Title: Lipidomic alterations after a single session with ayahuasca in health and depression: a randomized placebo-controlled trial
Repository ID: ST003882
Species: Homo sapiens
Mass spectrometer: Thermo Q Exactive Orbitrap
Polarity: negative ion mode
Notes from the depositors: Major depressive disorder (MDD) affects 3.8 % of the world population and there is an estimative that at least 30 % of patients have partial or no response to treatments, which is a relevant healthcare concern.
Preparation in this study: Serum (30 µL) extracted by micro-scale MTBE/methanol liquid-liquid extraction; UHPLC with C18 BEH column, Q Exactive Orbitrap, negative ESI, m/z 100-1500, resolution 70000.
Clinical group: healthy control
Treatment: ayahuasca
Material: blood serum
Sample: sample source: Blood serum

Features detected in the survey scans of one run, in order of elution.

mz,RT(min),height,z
256.946,3.37,4.4e5,-
476.985,3.37,2.9e5,1
194.956,3.37,2.7e5,-
330.893,3.37,2.6e5,-
408.870,3.37,2.1e5,-
125.900,3.37,1.7e5,-
380.005,3.37,1.4e5,-
396.982,3.37,1.3e5,-
219.999,3.37,1.2e5,-
234.929,3.37,1.1e5,-
216.985,3.37,9.8e4,-
550.840,3.37,9.7e4,-
206.981,3.37,8.0e4,-
270.926,3.39,5.2e5,-
237.992,3.39,5.1e5,1
441.018,3.39,4.1e5,1
343.037,3.39,3.6e5,-
268.902,3.39,3.4e5,-
318.995,3.39,2.8e5,-
400.998,3.39,2.5e5,1
348.876,3.39,2.3e5,-
344.999,3.39,2.3e5,-
267.233,3.39,2.1e5,-
412.895,3.39,1.9e5,-
157.036,3.39,1.4e5,-
428.915,3.39,1.3e5,-
394.981,3.40,3.6e5,-
314.916,3.40,2.7e5,1
264.946,3.40,2.2e5,-
336.952,3.40,2.2e5,-
222.977,3.40,1.4e5,-
345.035,3.40,1.3e5,-
444.864,3.40,9.2e4,-
217.014,3.41,5.0e5,-
204.026,3.41,2.9e5,-
547.863,3.41,1.2e5,-
467.286,3.41,1.0e5,-
184.010,3.41,1.0e5,-
392.893,3.41,1.0e5,-
155.108,3.41,1.0e5,-
194.982,3.41,9.7e4,-
599.007,3.41,9.2e4,-
142.012,3.41,8.7e4,-
218.999,3.42,5.0e5,-
174.992,3.42,2.8e5,-
201.035,3.42,1.7e5,-
501.027,3.42,9.6e4,-
425.040,3.42,9.1e4,-
478.984,3.42,8.8e4,-
379.004,3.43,3.9e5,-
469.885,3.43,2.8e5,-
219.978,3.43,2.1e5,-
176.981,3.43,2.1e5,-
314.980,3.43,1.9e5,-
330.947,3.43,1.8e5,-
344.039,3.43,1.5e5,-
189.007,3.43,1.5e5,-
442.980,3.43,1.3e5,-
217.020,3.43,9.8e4,-
188.972,3.43,8.2e4,-
255.949,3.45,4.1e5,-
365.032,3.45,2.4e5,-
216.989,3.45,1.9e5,-
412.874,3.45,1.4e5,-
309.032,3.45,1.0e5,-
159.015,3.45,1.0e5,-
360.977,3.46,2.8e5,-
476.278,3.46,2.7e5,1
269.013,3.46,2.2e5,-
517.004,3.46,2.2e5,1
189.980,3.46,8.4e4,-
217.017,3.47,2.1e5,-
194.928,3.47,1.0e5,-
125.043,3.47,8.7e4,-
414.873,3.47,8.6e4,-
201.101,3.47,8.4e4,-
217.086,3.48,2.0e5,-
203.991,3.48,2.0e5,-
279.039,3.48,8.9e4,-
378.985,3.50,1.4e5,-
364.928,3.50,1.3e5,-
418.955,3.50,9.0e4,-
395.983,3.50,8.3e4,-
216.986,3.51,9.5e4,-
212.928,3.51,8.2e4,-
336.894,3.52,1.5e5,-
223.798,3.52,1.3e5,-
221.999,3.52,1.2e5,-
131.083,3.52,9.5e4,-
141.011,3.53,2.5e5,-
523.021,3.53,9.9e4,-
123.056,3.53,8.2e4,-
221.800,3.53,8.1e4,-
178.978,3.54,8.0e4,-
209.934,3.56,2.4e5,-
361.260,3.56,1.9e5,-
424.856,3.57,1.3e5,-
468.308,3.57,9.8e4,-
406.936,3.57,9.0e4,-
190.895,3.61,1.5e5,-
451.875,3.61,1.2e5,-
178.095,3.61,1.0e5,-
373.187,3.61,8.4e4,-
287.912,3.62,3.8e5,-
154.062,3.62,1.1e5,-
217.090,3.63,2.0e5,-
373.898,3.64,3.1e5,-
188.898,3.65,2.5e5,-
289.909,3.65,1.8e5,-
467.313,3.65,1.7e5,-
173.104,3.67,2.3e5,-
305.249,3.68,2.8e5,1
125.900,3.68,1.5e5,-
140.986,3.68,1.1e5,-
303.182,3.68,1.1e5,-
363.203,3.68,9.1e4,-
448.846,3.69,1.2e5,-
140.974,3.69,1.1e5,-
256.919,3.73,1.5e5,-
188.035,3.73,1.4e5,-
216.915,3.73,1.2e5,-
295.920,3.74,2.4e5,-
236.953,3.74,1.6e5,-
125.900,3.75,1.2e5,-
572.805,3.75,9.1e4,-
543.298,3.78,4.4e5,1
146.960,3.78,1.2e5,-
290.906,3.79,1.1e5,-
237.951,3.79,1.0e5,-
117.056,3.79,8.4e4,-
141.012,3.80,2.5e5,-
157.006,3.80,1.6e5,-
337.215,3.80,1.4e5,-
358.951,3.80,9.6e4,-
365.889,3.81,1.6e5,-
141.061,3.81,1.4e5,-
376.891,3.81,9.5e4,-
217.086,3.83,1.2e5,-
332.884,3.83,1.1e5,-
329.161,3.83,8.4e4,-
279.918,3.84,9.7e4,-
175.098,3.84,8.5e4,-
218.963,3.85,9.4e4,-
171.020,3.86,1.0e5,-
389.182,3.86,8.5e4,-
216.918,3.90,1.5e5,-
140.972,3.90,1.4e5,-
243.160,3.90,9.4e4,-
146.972,3.91,1.2e5,-
141.012,3.93,2.6e5,-
472.917,3.93,8.1e4,-
146.960,3.96,1.2e5,-
418.913,3.96,8.8e4,-
146.972,4.00,1.0e5,-
145.087,4.00,8.0e4,-
352.857,4.00,8.0e4,-
419.240,4.01,8.0e4,-
413.222,4.02,3.1e5,-
279.918,4.03,1.8e5,-
495.226,4.03,9.2e4,-
149.061,4.03,8.5e4,-
156.951,4.05,8.6e4,-
256.958,4.06,8.2e4,-
125.900,4.07,1.2e5,-
145.098,4.09,2.3e5,-
428.338,4.09,1.4e5,-
165.041,4.11,8.4e4,-
127.897,4.11,8.3e4,-
319.033,4.11,8.0e4,-
600.331,4.14,1.2e5,-
146.960,4.17,1.3e5,-
216.989,4.17,1.1e5,-
286.951,4.18,8.0e4,-
249.150,4.22,9.9e4,-
141.012,4.23,2.6e5,-
211.931,4.23,9.3e4,-
125.900,4.25,1.3e5,-
146.972,4.25,1.2e5,-
412.343,4.27,1.8e5,-
216.920,4.27,1.1e5,-
243.160,4.27,8.4e4,-
130.992,4.30,1.8e5,-
250.982,4.31,4.4e5,-
278.001,4.31,3.4e5,-
328.959,4.31,3.1e5,-
307.993,4.31,3.0e5,-
428.338,4.31,3.0e5,1
380.033,4.33,4.3e5,1
216.989,4.33,1.1e5,-
452.072,4.35,1.2e5,-
125.900,4.35,1.1e5,-
217.089,4.35,1.1e5,-
520.281,4.35,1.0e5,-
283.192,4.35,9.5e4,-
301.011,4.35,8.2e4,-
353.014,4.36,4.2e5,-
355.011,4.36,1.4e5,-
618.298,4.36,1.3e5,-
471.282,4.36,1.3e5,-
496.313,4.36,9.2e4,-
418.326,4.36,8.2e4,-
490.250,4.38,8.7e4,-
458.011,4.38,8.5e4,-
540.322,4.39,4.1e5,1
452.278,4.39,2.3e5,-
470.261,4.39,1.1e5,-
327.181,4.40,9.5e4,-
331.264,4.42,1.4e5,-
419.283,4.42,9.3e4,-
389.182,4.42,8.0e4,-
439.238,4.44,2.8e5,1
445.256,4.44,8.5e4,-
216.004,4.45,1.2e5,-
186.114,4.45,9.7e4,-
332.884,4.45,8.6e4,-
146.972,4.46,1.2e5,-
125.900,4.46,1.0e5,-
229.144,4.46,9.2e4,-
357.192,4.47,8.2e4,-
216.917,4.49,1.2e5,-
459.261,4.49,8.2e4,-
141.063,4.50,1.1e5,-
241.145,4.50,8.1e4,-
142.910,4.51,8.0e4,-
146.972,4.54,1.2e5,-
410.328,4.56,1.2e5,-
303.145,4.56,1.1e5,-
165.041,4.56,8.0e4,-
175.098,4.57,8.3e4,-
412.874,4.60,1.1e5,-
387.203,4.60,8.1e4,-
301.078,4.62,1.0e5,-
141.063,4.62,1.0e5,-
217.091,4.62,8.8e4,-
148.970,4.63,2.8e5,-
140.972,4.63,1.3e5,-
146.960,4.63,1.2e5,-
241.181,4.63,1.1e5,-
413.291,4.65,1.2e5,-
478.294,4.65,1.2e5,-
216.989,4.66,1.2e5,-
257.103,4.66,8.3e4,-
142.012,4.66,8.1e4,-
375.275,4.68,3.3e5,1
141.011,4.68,2.7e5,-
146.960,4.70,1.2e5,-
564.344,4.72,2.4e5,1
300.263,4.76,9.5e4,-
125.900,4.79,1.0e5,-
146.960,4.81,1.2e5,-
526.315,4.81,1.0e5,-
602.347,4.81,8.7e4,-
307.264,4.82,2.1e5,-
216.989,4.85,1.3e5,-
389.076,4.85,1.1e5,-
141.092,4.85,1.1e5,-
141.012,4.87,2.5e5,-
626.347,4.88,2.2e5,1
224.023,4.88,9.5e4,-
376.891,4.88,9.3e4,-
125.900,4.88,8.9e4,-
127.997,4.90,8.0e4,-
140.972,4.92,1.3e5,-
221.999,4.93,9.0e4,-
494.341,4.93,8.1e4,-
125.043,4.94,8.8e4,-
217.088,4.95,1.3e5,-
146.972,4.95,1.2e5,-
463.328,4.97,8.8e4,-
331.176,4.98,8.4e4,-
165.041,4.99,8.3e4,-
141.012,5.00,2.7e5,-
274.962,5.03,8.5e4,-
141.012,5.04,2.4e5,-
146.972,5.05,1.2e5,-
197.963,5.08,1.8e5,-
146.960,5.08,1.5e5,-
217.088,5.08,1.4e5,-
122.033,5.08,9.1e4,-
251.148,5.08,8.0e4,-
552.331,5.09,1.4e5,-
182.989,5.09,8.0e4,-
390.312,5.10,4.7e5,-
578.346,5.10,3.9e5,1
217.108,5.11,8.6e4,-
336.894,5.14,9.6e4,-
547.261,5.15,2.5e5,-
162.020,5.16,1.5e5,-
194.928,5.16,1.1e5,-
279.918,5.18,1.3e5,-
141.012,5.19,2.6e5,-
140.973,5.19,1.2e5,-
698.287,5.20,1.8e5,-
411.162,5.20,1.3e5,-
548.258,5.20,1.1e5,-
300.263,5.20,8.1e4,-
673.266,5.20,8.0e4,-
375.275,5.22,4.2e5,1
681.296,5.22,2.2e5,1
200.174,5.22,9.9e4,-
424.856,5.22,9.8e4,-
671.268,5.24,2.3e5,1
358.951,5.24,8.3e4,-
408.870,5.25,1.1e5,-
550.840,5.25,9.4e4,-
371.171,5.26,8.1e4,-
286.951,5.28,8.4e4,-
131.071,5.29,1.0e5,-
155.108,5.29,9.9e4,-
327.254,5.30,8.1e4,-
142.910,5.31,8.2e4,-
301.011,5.32,9.4e4,-
141.012,5.34,2.6e5,-
567.225,5.34,1.1e5,-
377.182,5.35,8.1e4,-
407.266,5.36,8.0e4,-
282.971,5.40,1.8e5,-
178.044,5.40,1.2e5,-
411.162,5.40,1.2e5,-
225.113,5.40,1.0e5,-
141.011,5.41,2.7e5,-
141.012,5.41,2.0e5,-
318.995,5.41,1.6e5,-
379.252,5.41,1.3e5,-
125.900,5.42,1.9e5,-
417.213,5.42,1.9e5,-
173.082,5.42,1.8e5,-
300.081,5.42,1.6e5,-
245.103,5.42,1.5e5,-
169.017,5.42,1.2e5,-
163.040,5.42,1.1e5,-
145.051,5.43,4.7e5,-
355.011,5.43,4.3e5,1
406.288,5.43,3.9e5,-
339.291,5.43,2.9e5,-
377.004,5.43,2.1e5,-
257.140,5.43,2.0e5,-
227.129,5.43,1.9e5,-
369.301,5.43,1.7e5,-
373.187,5.43,1.7e5,-
217.108,5.43,1.4e5,-
257.103,5.43,1.4e5,-
298.156,5.43,1.4e5,-
301.129,5.43,1.3e5,-
139.007,5.43,1.3e5,-
213.113,5.43,1.3e5,-
271.228,5.43,1.2e5,-
363.042,5.43,1.2e5,-
157.051,5.43,1.2e5,-
276.931,5.43,1.0e5,-
297.280,5.43,9.2e4,-
213.026,5.45,4.0e5,-
389.077,5.45,3.9e5,-
507.354,5.45,3.9e5,-
392.266,5.45,3.5e5,-
326.188,5.45,3.4e5,-
372.275,5.45,3.1e5,-
269.089,5.45,2.8e5,-
187.098,5.45,2.8e5,-
159.066,5.45,2.7e5,-
381.337,5.45,2.4e5,-
228.046,5.45,2.4e5,-
445.257,5.45,2.3e5,-
259.119,5.45,2.0e5,-
531.285,5.45,1.9e5,-
202.997,5.45,1.9e5,-
168.020,5.45,1.9e5,-
449.259,5.45,1.7e5,-
126.987,5.45,1.7e5,-
199.134,5.45,1.7e5,-
331.140,5.45,1.7e5,-
299.223,5.45,1.6e5,-
280.237,5.45,1.6e5,-
434.932,5.45,1.6e5,-
183.033,5.45,1.4e5,-
357.192,5.45,1.3e5,-
246.994,5.45,1.3e5,-
547.312,5.45,1.2e5,-
301.166,5.45,1.2e5,-
345.156,5.45,1.2e5,-
140.986,5.45,1.2e5,-
215.165,5.45,1.1e5,-
197.118,5.45,1.0e5,-
209.067,5.45,9.7e4,-
318.036,5.46,3.8e5,-
132.868,5.46,3.8e5,-
467.287,5.46,3.2e5,-
215.093,5.46,2.6e5,-
381.032,5.46,2.0e5,-
544.287,5.46,1.7e5,-
405.274,5.46,1.7e5,-
431.229,5.46,1.6e5,-
327.181,5.46,1.6e5,-
299.150,5.46,1.5e5,-
287.045,5.46,1.5e5,-
141.061,5.46,1.4e5,-
302.999,5.46,1.4e5,-
127.040,5.46,1.4e5,-
494.341,5.46,1.3e5,-
241.145,5.46,1.3e5,-
